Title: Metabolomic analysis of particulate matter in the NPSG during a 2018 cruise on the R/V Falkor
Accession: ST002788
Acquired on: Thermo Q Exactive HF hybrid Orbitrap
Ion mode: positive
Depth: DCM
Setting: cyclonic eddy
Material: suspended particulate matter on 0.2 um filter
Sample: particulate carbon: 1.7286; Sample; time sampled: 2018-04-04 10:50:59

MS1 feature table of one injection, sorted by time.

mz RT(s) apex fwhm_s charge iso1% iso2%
60.053 4 1.6e5 7 - - -
72.045 5 8.9e4 3 - - -
228.069 5 7.6e4 4 - - -
170.027 5 6.0e4 4 - - -
213.283 5 4.1e4 5 - - -
62.024 5 3.9e4 4 - - -
214.901 5 3.9e4 5 - - -
210.058 5 3.6e4 4 - - -
99.092 6 3.0e5 5 - - -
85.077 6 2.5e5 6 - - -
232.120 6 1.0e5 3 - - -
108.045 6 7.0e4 4 - - -
97.040 6 4.0e4 5 - - -
113.071 7 3.1e5 6 - - -
120.056 7 3.1e5 5 - - -
93.022 7 2.7e5 5 - - -
69.045 7 1.7e5 505 - - -
73.077 8 2.1e5 8 - - -
227.366 8 1.3e5 8 - - -
425.868 9 3.1e5 3 - - -
170.950 9 2.7e5 6 - - -
211.094 9 2.5e5 4 - - -
396.874 9 2.4e5 4 - - -
327.142 9 2.1e5 45 - - -
134.071 9 2.0e5 3 - - -
96.081 9 1.3e5 71 - - -
267.120 10 3.1e5 27 - - -
329.157 10 3.1e5 130 - - -
269.137 10 2.7e5 123 - - -
271.115 10 2.6e5 120 - - -
398.872 10 2.5e5 12 - - -
310.877 10 2.5e5 7 - - -
325.162 10 2.1e5 27 - - -
151.123 10 2.0e5 449 - - -
293.136 10 1.8e5 10 - - -
369.189 10 1.7e5 27 - - -
237.148 10 1.6e5 396 - - -
385.184 10 1.6e5 71 - - -
209.973 10 1.4e5 7 - - -
120.941 10 1.4e5 11 - - -
